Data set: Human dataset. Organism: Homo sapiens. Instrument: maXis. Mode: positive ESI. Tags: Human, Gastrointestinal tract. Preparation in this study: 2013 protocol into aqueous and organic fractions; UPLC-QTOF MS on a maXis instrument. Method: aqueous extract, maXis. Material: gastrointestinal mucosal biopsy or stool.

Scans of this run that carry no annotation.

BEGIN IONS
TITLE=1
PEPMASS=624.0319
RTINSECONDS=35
622.0291 100
540.0045 11
477.9874 4
558.0139 3
END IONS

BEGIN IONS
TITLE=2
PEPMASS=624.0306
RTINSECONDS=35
622.0287 100
540.0042 10
477.9880 4
558.0143 4
393.9690 3
END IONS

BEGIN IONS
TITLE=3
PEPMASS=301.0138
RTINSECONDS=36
186.0886 100
185.0814 57
221.0571 50
108.0672 28
223.0553 20
187.0905 16
204.0317 12
219.0426 11
222.0599 11
107.0607 8
169.0632 7
206.0268 5
109.0713 5
160.0844 4
177.0146 4
168.0578 4
102.0909 4
170.0697 3
END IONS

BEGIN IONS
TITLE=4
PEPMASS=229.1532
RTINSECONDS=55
114.0902 100
115.0925 30
94.9960 11
60.9762 10
136.0529 10
97.9664 10
160.0049 9
202.0509 9
183.0414 9
174.9152 9
146.9586 9
158.9581 9
209.8985 8
97.0822 8
157.1015 8
197.9915 8
148.0875 8
100.9320 8
END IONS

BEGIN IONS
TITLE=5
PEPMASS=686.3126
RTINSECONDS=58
398.2379 100
686.3155 51
244.1630 45
602.0124 44
301.1843 32
539.9928 23
174.0547 23
399.2427 20
226.1497 20
155.0794 18
245.1657 17
622.0261 16
648.9755 15
386.4497 14
152.0521 14
436.0823 13
221.0614 13
410.4724 13
END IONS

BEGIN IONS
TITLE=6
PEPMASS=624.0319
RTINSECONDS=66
622.0287 100
540.0041 11
477.9867 5
558.0151 4
475.9904 3
END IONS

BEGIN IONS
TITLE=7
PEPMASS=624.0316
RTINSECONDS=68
622.0284 100
540.0045 11
477.9868 5
393.9688 4
558.0140 4
END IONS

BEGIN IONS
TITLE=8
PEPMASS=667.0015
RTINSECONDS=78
622.0256 100
623.0311 23
540.0032 11
624.0295 6
415.9644 5
477.9856 5
527.0284 4
269.9386 4
604.3525 3
457.9797 3
623.3024 3
312.0381 3
623.1066 3
624.1663 3
END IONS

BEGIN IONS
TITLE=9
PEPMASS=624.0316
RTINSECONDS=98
622.0286 100
540.0042 13
477.9870 5
558.0140 4
END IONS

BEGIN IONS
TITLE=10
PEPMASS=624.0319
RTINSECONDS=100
622.0289 100
540.0042 13
477.9874 6
558.0145 5
END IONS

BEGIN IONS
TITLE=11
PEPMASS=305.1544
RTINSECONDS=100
305.1552 100
175.0679 14
277.8603 11
149.0092 10
167.0738 10
140.9183 10
177.1571 10
169.1290 10
148.0475 10
208.1428 10
93.0724 9
203.9854 9
110.0716 9
269.8507 9
111.0456 9
303.1350 9
123.0854 9
169.0477 9
END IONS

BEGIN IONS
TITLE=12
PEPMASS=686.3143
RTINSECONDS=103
398.2400 100
540.0059 51
622.0234 38
686.3146 36
603.0290 23
244.1654 21
582.0097 19
380.2268 18
602.0309 18
400.2405 16
136.0623 15
226.1538 15
675.9459 15
519.9864 14
155.9253 14
307.1802 13
421.0306 13
623.0365 13
END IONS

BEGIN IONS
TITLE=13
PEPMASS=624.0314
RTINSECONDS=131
622.0287 100
540.0042 12
477.9876 5
558.0154 3
393.9684 3
475.9915 3
END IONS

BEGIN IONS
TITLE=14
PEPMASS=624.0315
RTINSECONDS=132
622.0284 100
540.0043 12
477.9872 5
558.0142 4
475.9921 3
END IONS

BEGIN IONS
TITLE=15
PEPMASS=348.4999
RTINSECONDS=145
172.1006 100
160.0854 89
237.0669 84
188.0668 80
114.8500 70
184.1080 70
214.1358 69
256.8991 69
259.1122 66
130.9931 65
140.0677 65
170.0545 65
229.9201 65
53.9517 64
175.0362 64
188.1132 63
254.1048 63
285.1707 61
END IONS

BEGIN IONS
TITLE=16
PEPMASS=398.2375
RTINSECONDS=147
115.9583 100
133.9688 40
113.9623 36
243.9384 22
157.9710 21
393.9641 21
311.9462 20
265.0817 19
268.9958 18
331.9514 18
333.9502 17
266.1573 17
325.9688 17
373.9608 16
228.9748 15
330.1813 14
334.1264 14
351.9634 14
END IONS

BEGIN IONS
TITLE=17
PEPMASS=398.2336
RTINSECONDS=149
115.9593 100
133.9702 76
113.9644 37
289.9415 31
247.9334 30
311.9536 24
331.9541 23
287.9445 22
373.9635 22
375.9709 20
284.1479 19
393.9707 18
395.9602 18
229.9264 17
313.9421 17
254.9235 17
212.9178 16
98.9637 16
END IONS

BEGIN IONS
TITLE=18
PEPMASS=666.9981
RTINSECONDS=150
622.0252 100
623.0304 12
477.9924 12
540.0035 9
562.0167 6
624.0253 5
621.9241 5
623.0896 4
543.1585 4
551.9590 4
455.9953 4
129.1027 4
351.1013 4
202.0849 3
348.0501 3
371.9583 3
384.1867 3
568.7471 3
END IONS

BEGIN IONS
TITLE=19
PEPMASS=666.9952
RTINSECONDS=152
622.0248 100
539.9998 14
623.0253 14
477.9882 9
289.9435 6
226.0842 5
602.0340 5
119.0047 5
432.6892 4
558.0152 4
348.0759 4
372.9900 4
304.1393 4
334.1298 4
256.0051 4
497.1459 4
624.0190 4
120.0805 4
END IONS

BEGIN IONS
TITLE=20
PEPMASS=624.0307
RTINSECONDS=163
622.0285 100
540.0041 12
477.9870 5
558.0135 5
393.9694 3
END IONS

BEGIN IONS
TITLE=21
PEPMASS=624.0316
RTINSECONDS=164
622.0283 100
540.0040 12
477.9866 5
558.0140 4
393.9685 3
475.9905 3
END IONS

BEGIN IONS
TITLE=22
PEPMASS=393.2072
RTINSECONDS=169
393.2075 100
136.0625 14
329.1719 12
129.1033 6
130.0824 5
226.1541 5
151.0225 5
173.1269 5
277.1384 5
348.2279 5
120.0783 5
347.1833 5
118.9223 5
156.0990 5
215.1375 5
368.7600 5
140.0714 4
152.0315 4
END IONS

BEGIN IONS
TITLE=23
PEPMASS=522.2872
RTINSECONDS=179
185.1630 100
129.1014 61
157.0963 35
213.1571 35
412.2155 32
284.1234 31
416.2141 30
209.0938 27
145.1090 26
371.1521 26
136.0773 25
212.0987 24
226.1146 23
169.0951 22
270.1420 22
373.6956 21
167.0822 19
265.1161 19
END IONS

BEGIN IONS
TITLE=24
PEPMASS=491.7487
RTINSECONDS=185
156.0765 100
216.0970 72
110.0704 62
227.1113 59
141.0635 54
187.0700 44
186.0849 41
229.1118 36
159.0760 33
157.1332 29
112.0890 28
326.1841 27
336.1750 27
137.0757 26
113.9613 25
258.1111 25
130.1096 24
129.1003 23
END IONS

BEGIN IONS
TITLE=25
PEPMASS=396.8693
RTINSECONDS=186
120.0801 100
115.9596 39
201.1239 28
110.0713 26
129.1021 22
264.1094 21
316.9805 21
147.1119 19
225.0963 18
240.1328 17
195.0873 13
288.9324 13
167.0912 12
103.0519 12
173.0943 12
338.2520 11
160.0963 11
351.1906 11
END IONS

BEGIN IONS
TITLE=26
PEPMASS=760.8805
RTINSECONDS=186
342.1266 100
413.1630 84
695.9614 71
240.1355 59
360.1361 53
541.2991 48
545.7975 41
542.2940 40
677.9562 38
612.3319 37
444.2421 36
311.1678 31
241.0806 30
102.0524 29
613.3442 28
546.2945 26
343.1301 25
414.1660 24
END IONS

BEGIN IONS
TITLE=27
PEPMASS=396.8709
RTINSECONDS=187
120.0798 100
115.9603 47
110.0700 34
225.0975 31
201.1220 24
103.0537 24
130.0853 19
264.1078 17
167.1163 13
370.1779 13
133.9683 13
166.0593 12
351.1430 12
141.1001 12
320.0486 12
357.2083 11
200.1030 11
195.0869 11
END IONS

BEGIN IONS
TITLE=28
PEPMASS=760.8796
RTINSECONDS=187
342.1267 100
240.1329 39
169.0963 35
241.0801 31
413.1666 30
545.7980 24
360.1398 23
541.2982 22
431.1737 22
677.9601 21
259.0899 21
213.0878 20
444.2410 19
612.3326 18
408.2188 17
426.7383 17
311.1729 16
298.1395 15
END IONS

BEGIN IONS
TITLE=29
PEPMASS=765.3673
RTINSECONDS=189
765.3721 100
337.1950 74
110.0711 69
209.1022 58
739.9565 58
721.9515 52
436.2268 49
677.9512 48
337.1588 43
622.0169 43
181.1098 40
695.9749 39
130.0485 36
365.1899 35
294.1128 34
366.1967 34
493.2516 34
651.8107 34
END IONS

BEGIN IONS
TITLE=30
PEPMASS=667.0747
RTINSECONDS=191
622.0254 100
129.1017 34
623.0296 29
110.0695 28
102.0543 15
130.0473 15
540.0039 15
602.0231 12
467.1813 12
477.9782 12
555.3497 12
444.2645 12
156.0748 11
439.1678 11
332.6926 10
624.0236 10
386.7155 10
607.2835 10
END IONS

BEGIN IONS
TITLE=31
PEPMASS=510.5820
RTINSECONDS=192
136.0751 100
110.0712 71
175.1178 56
488.2800 45
266.1232 36
337.1965 28
417.2433 26
209.1021 26
201.0862 23
304.1591 22
173.0905 19
287.1336 19
181.1073 18
365.1920 17
269.1230 16
248.1116 16
102.0545 15
493.2489 14
END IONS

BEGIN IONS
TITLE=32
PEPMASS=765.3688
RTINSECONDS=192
110.0712 100
765.3702 91
337.1979 77
365.1909 71
436.2251 59
651.8066 55
209.1013 52
366.1950 36
175.1176 35
181.1062 32
408.2323 28
192.0757 27
266.1256 25
488.2739 25
437.2322 21
652.3112 17
715.8319 17
238.1268 17
END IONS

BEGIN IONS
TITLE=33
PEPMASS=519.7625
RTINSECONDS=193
129.1020 100
141.0644 76
198.0871 58
232.0925 58
216.0961 32
229.1194 30
120.0789 30
131.0800 29
207.1145 29
175.1174 26
224.1711 25
276.1687 24
159.0864 22
241.1251 21
250.0810 21
214.0808 21
374.2376 20
246.1378 19
END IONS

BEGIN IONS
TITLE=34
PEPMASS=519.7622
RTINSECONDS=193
129.1026 100
141.0659 93
120.0786 68
198.0855 43
145.0612 37
110.0709 35
232.0900 30
185.0896 28
170.0852 26
159.0733 26
173.1264 25
157.0960 25
351.1646 24
130.0478 24
207.1100 23
273.1718 23
276.1686 22
204.0909 22
END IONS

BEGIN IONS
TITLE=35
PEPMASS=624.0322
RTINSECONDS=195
622.0286 100
540.0043 11
477.9869 5
558.0143 4
393.9685 3
475.9919 3
END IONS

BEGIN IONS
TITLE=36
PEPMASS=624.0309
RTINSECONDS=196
622.0287 100
540.0039 11
477.9877 5
558.0145 4
END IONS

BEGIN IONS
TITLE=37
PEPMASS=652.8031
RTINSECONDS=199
129.1017 100
244.1283 50
544.2034 45
215.1424 43
102.0540 32
152.0591 29
235.1178 29
213.0860 26
226.1176 26
337.1489 26
342.1281 25
242.1530 24
144.1051 23
276.1556 22
487.7420 21
526.2808 21
245.0837 20
110.0710 20
END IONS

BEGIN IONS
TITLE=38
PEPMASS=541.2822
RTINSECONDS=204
227.1121 100
156.0757 88
287.1351 86
286.1368 80
143.1177 73
258.1081 53
187.0712 50
171.1115 40
110.0713 40
216.0951 38
159.0754 25
326.1802 24
226.1506 23
511.2612 23
329.1765 20
355.1965 20
383.1913 20
209.1034 19
END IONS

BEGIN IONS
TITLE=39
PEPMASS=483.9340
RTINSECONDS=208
481.2592 100
482.2621 46
110.0707 29
171.1497 25
228.1328 21
156.0759 17
186.0849 16
129.1023 14
319.1418 12
120.0801 11
266.1591 11
158.0869 10
143.1176 8
447.2341 7
192.0788 7
181.1079 6
172.1476 6
185.0939 5
END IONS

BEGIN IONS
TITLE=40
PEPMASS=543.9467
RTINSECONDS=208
226.1520 100
213.0845 86
129.1015 80
284.1227 79
173.0534 50
471.3271 46
201.1217 45
185.0923 41
541.2783 37
127.0487 36
542.2844 26
183.1128 25
325.2246 22
355.1971 22
147.1121 21
143.0801 20
156.1016 20
240.1344 18
END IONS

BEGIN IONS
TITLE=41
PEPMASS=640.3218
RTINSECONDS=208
120.0798 100
169.0954 66
602.0175 59
169.1316 48
102.0564 41
136.0745 41
141.1019 39
294.1607 37
197.1254 35
387.2370 29
187.1433 28
268.1628 27
440.2432 26
110.0726 25
244.1327 24
345.1873 24
203.0639 23
488.2568 23
END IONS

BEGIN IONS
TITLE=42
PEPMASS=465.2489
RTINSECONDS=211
187.1066 100
244.1645 90
147.1099 38
302.1313 38
226.1569 37
110.0708 29
215.1002 29
129.1008 28
169.0949 24
223.1556 21
120.0799 20
251.1483 20
227.0992 19
141.0992 16
145.0587 16
284.1266 16
183.1127 16
130.0870 16
END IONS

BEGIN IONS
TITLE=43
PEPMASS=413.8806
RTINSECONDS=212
110.0700 100
157.0586 64
129.1019 47
209.1023 38
322.1826 36
181.1064 35
223.1541 34
204.1327 32
156.0077 32
251.1485 32
166.0598 28
203.0626 26
351.2107 26
366.1766 23
286.1355 22
127.0891 22
112.0400 20
379.2087 20
END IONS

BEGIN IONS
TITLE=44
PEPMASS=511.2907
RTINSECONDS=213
129.1026 100
171.1480 91
199.1426 89
156.0747 74
110.0699 65
227.1105 53
136.0745 40
187.1433 40
185.0946 39
228.1336 37
186.0868 33
157.1328 30
424.2505 29
456.2444 26
412.2383 26
271.1769 26
195.1101 25
314.1499 25
END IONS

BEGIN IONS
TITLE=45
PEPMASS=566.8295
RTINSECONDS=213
156.0106 100
285.0193 91
108.0434 15
287.0181 10
173.1256 8
286.0235 7
230.1123 5
157.0138 4
129.1012 4
231.0940 4
185.0891 3
226.1561 3
END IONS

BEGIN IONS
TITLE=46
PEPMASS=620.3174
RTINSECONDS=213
540.0045 100
477.9865 41
558.0137 35
393.9688 26
475.9922 25
455.9846 18
415.9704 17
413.9747 16
331.9532 13
289.9417 12
351.9578 11
541.0062 9
353.9519 7
457.9807 7
125.9910 7
373.9642 6
329.9583 6
287.9464 6
END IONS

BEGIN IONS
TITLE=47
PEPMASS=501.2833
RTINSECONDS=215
129.1017 100
102.0552 36
171.0761 29
245.0755 27
219.0786 25
155.0829 25
181.0585 24
183.1469 21
216.1367 20
258.1035 19
187.1416 19
247.0738 19
230.1507 18
310.1726 18
136.0751 18
244.1691 17
130.0486 16
195.0819 15
END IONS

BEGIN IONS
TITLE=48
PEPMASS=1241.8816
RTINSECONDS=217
129.1017 100
1241.8748 91
244.1284 60
226.1181 56
373.1695 22
491.2112 20
830.9125 20
355.1624 17
1239.1091 16
288.0179 14
993.4912 14
119.0808 14
198.1204 13
882.9935 13
993.8500 13
187.1062 12
876.4042 12
216.1313 12
END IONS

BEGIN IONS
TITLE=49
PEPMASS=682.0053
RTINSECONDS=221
159.0918 100
110.0722 44
129.1019 36
488.2831 23
130.0643 23
115.0851 21
622.0257 21
175.1179 20
186.1228 19
187.0819 18
209.1024 18
136.0740 15
355.1686 15
160.0947 14
651.8014 13
132.0822 13
346.1888 12
650.3054 12
END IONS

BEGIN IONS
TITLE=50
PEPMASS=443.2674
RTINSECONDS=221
129.1016 100
143.1165 43
228.1337 31
140.0708 30
262.1382 28
173.1266 27
382.2051 27
212.1040 26
147.1132 25
432.2443 22
311.1685 20
184.1082 20
299.2095 19
171.1130 17
130.0859 15
242.1850 15
194.0902 15
294.1421 15
END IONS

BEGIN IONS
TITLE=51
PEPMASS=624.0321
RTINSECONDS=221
622.0289 100
540.0048 10
477.9875 4
558.0152 3
END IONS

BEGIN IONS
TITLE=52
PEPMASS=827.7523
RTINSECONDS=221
129.1019 100
240.1325 22
244.1278 19
226.1179 19
213.0862 14
313.1844 11
216.1359 10
187.0685 10
102.0549 10
325.1846 10
209.0909 9
355.1623 9
183.1476 9
217.0822 9
258.1081 8
130.1040 8
201.0862 7
344.1279 7
END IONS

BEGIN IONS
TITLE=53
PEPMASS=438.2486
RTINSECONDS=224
171.1468 100
129.1008 83
110.0706 69
186.0871 60
209.1011 54
310.1741 53
228.1335 42
181.1041 39
257.1238 39
143.1176 38
199.1418 37
266.1588 36
254.1516 25
192.0742 24
171.1106 20
299.1694 19
182.0764 19
228.1734 19
END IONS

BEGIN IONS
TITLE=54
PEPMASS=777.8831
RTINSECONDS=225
316.1124 100
227.0653 89
387.1486 42
245.0760 37
133.0604 34
288.1181 28
244.0912 18
187.0703 17
143.1175 17
388.1502 16
201.0865 15
258.1069 15
189.0863 14
199.0704 14
129.1023 13
215.1017 13
217.0815 12
286.1035 12
END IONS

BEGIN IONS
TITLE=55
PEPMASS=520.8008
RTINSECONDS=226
127.0875 100
155.0803 59
248.1580 58
413.2001 44
110.0697 41
197.1262 39
129.1017 38
330.1670 33
169.1310 32
217.0780 31
198.1259 31
136.0788 28
201.1197 28
266.1513 26
237.1221 25
147.1133 25
252.1328 24
239.1096 24
END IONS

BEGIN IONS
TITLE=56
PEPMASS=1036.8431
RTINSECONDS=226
316.1099 100
387.1476 84
288.1195 23
227.0668 23
389.1565 21
244.0936 18
262.1031 16
500.2270 15
622.0310 14
133.0578 14
388.1530 14
289.1190 13
187.0689 12
298.0965 12
411.1858 12
245.0748 12
212.1047 11
507.2063 11
END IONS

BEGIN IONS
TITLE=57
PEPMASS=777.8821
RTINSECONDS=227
316.1126 100
227.0649 59
245.0771 57
387.1476 40
187.0697 36
133.0605 35
288.1179 28
244.0924 22
189.0855 19
143.1155 19
201.0873 18
129.1010 17
286.1025 16
286.1403 16
171.1102 16
159.0727 15
201.1167 15
258.1048 15
END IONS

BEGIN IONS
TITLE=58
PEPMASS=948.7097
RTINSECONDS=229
316.1128 100
387.1492 56
245.0751 30
227.0663 28
288.1174 24
317.1148 15
301.1482 14
486.2169 11
388.1538 11
133.0600 10
187.0702 9
286.1005 7
369.1390 7
258.1064 7
289.1197 6
189.0882 6
143.1173 6
228.0672 6
END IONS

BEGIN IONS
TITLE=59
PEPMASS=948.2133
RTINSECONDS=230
316.1128 100
387.1486 68
227.0652 35
245.0762 26
301.1499 19
288.1186 19
388.1532 14
317.1151 11
129.1015 10
159.0742 10
486.2157 9
133.0609 8
187.0698 8
143.1164 8
258.1074 7
217.0803 7
189.0864 6
700.3337 6
END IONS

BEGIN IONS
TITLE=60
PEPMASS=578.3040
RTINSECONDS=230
251.1504 100
223.1548 78
110.0707 58
120.0798 56
178.1325 51
298.1396 46
209.0976 44
141.1016 40
169.0954 33
249.1200 23
102.0549 23
224.1545 21
417.2131 21
147.1094 21
262.1396 20
213.0881 19
429.2414 19
226.1161 19
END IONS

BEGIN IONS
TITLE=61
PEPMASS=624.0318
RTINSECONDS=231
622.0288 100
540.0041 11
477.9877 4
558.0144 4
END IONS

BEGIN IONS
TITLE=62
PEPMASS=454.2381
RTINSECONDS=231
110.0716 100
280.1394 67
120.0805 57
156.0773 49
209.1042 44
169.0972 39
393.2326 25
326.1902 22
141.1022 21
252.1385 20
142.1078 16
281.1420 16
199.1054 16
102.0599 13
129.0997 13
223.1074 13
176.1069 12
166.0645 12
END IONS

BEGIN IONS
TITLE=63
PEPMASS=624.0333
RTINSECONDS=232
622.0287 100
540.0048 12
477.9865 5
558.0137 4
475.9909 4
393.9688 3
END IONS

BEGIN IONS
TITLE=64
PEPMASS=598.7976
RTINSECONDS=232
209.1025 100
187.0698 73
258.1077 57
110.0706 46
120.0796 45
129.1033 44
181.1069 37
370.1721 37
237.1334 36
138.0636 35
201.1191 34
141.0649 34
187.1434 33
188.0751 32
171.1113 30
157.1324 28
169.0942 28
216.0991 27
END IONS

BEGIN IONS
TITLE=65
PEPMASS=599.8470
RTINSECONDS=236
599.8535 100
120.0796 94
143.1155 70
441.2633 67
171.1119 66
129.1012 45
514.7976 43
185.0940 41
272.1705 35
492.2928 31
441.7732 30
433.2511 30
349.2193 29
175.1183 27
515.3044 26
384.2177 26
284.1607 25
567.3176 24
END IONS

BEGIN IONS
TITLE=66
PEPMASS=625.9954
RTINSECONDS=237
623.0300 100
280.1393 39
624.0312 32
110.0710 21
622.0292 17
541.0057 17
169.0955 15
393.2238 13
120.0807 9
209.1014 8
298.1383 7
141.1009 7
251.1492 7
469.2579 7
262.1312 7
223.1545 7
281.1393 7
540.0059 6
END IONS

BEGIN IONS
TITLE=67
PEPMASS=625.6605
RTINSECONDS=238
623.0303 100
622.0264 63
624.0307 20
540.0033 13
280.1387 12
541.0049 11
110.0712 9
558.0147 6
477.9878 5
478.9913 5
393.9682 5
169.0957 4
120.0812 4
455.9857 4
475.9914 4
393.2221 4
559.0152 4
141.1020 3
END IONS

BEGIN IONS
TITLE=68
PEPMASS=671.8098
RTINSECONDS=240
110.0709 100
129.1014 54
362.1635 45
257.1384 40
147.0728 38
171.1112 36
235.1188 31
169.0988 30
136.0749 28
441.2057 28
671.8066 28
120.0801 25
166.0552 25
549.7493 24
199.1054 24
155.1148 23
216.0921 23
628.2787 23
END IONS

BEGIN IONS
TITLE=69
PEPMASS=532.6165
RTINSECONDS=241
110.0714 100
120.0790 79
169.0970 76
298.1361 65
141.0995 64
249.1233 52
129.1018 39
237.1326 38
199.1040 32
201.0882 29
147.1112 28
469.2539 25
136.0750 24
299.1402 22
209.1037 22
476.2616 21
448.2709 21
155.0791 21
END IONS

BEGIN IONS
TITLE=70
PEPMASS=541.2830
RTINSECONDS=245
187.0712 100
255.1430 85
258.1075 83
159.0753 79
129.1014 72
209.0997 52
110.0716 46
326.1781 39
539.3022 38
216.1008 36
157.0967 35
141.0649 34
287.1357 33
120.0790 33
212.1013 32
141.1006 31
230.1124 31
269.1254 30
END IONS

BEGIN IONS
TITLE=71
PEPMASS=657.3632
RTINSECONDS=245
657.3624 100
110.0686 17
602.0197 11
129.1013 10
215.1377 10
226.1123 9
155.0777 8
243.1345 7
229.1190 7
183.1445 7
385.1771 7
228.1679 7
197.1233 7
147.0784 7
231.1154 7
195.1101 7
311.1683 7
101.0709 6
END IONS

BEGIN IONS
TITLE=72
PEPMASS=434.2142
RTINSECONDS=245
136.0765 100
120.0800 83
110.0703 82
129.1014 55
235.1155 46
183.1112 28
397.6781 25
257.1382 23
159.0760 22
143.1168 21
246.1901 21
131.0841 21
216.0883 20
286.1455 20
148.0475 19
137.0775 19
181.1048 19
141.1001 18
END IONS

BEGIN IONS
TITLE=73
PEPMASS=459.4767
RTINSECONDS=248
136.0744 100
110.0710 75
237.1225 60
120.0803 43
235.1173 37
130.0857 23
195.0854 16
257.1387 15
192.1017 14
207.1227 14
238.1266 14
147.1126 13
285.1325 13
162.1004 12
283.1417 12
166.0604 12
225.0961 11
246.1805 11
END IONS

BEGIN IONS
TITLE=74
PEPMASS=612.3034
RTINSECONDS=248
237.1220 100
265.1178 33
235.1180 31
110.0706 28
136.0746 25
238.1257 17
246.1799 13
147.1123 12
120.0810 11
400.1602 11
285.1310 9
166.0596 9
589.3333 9
192.1008 8
207.1229 8
193.0967 7
129.1023 7
363.6944 7
END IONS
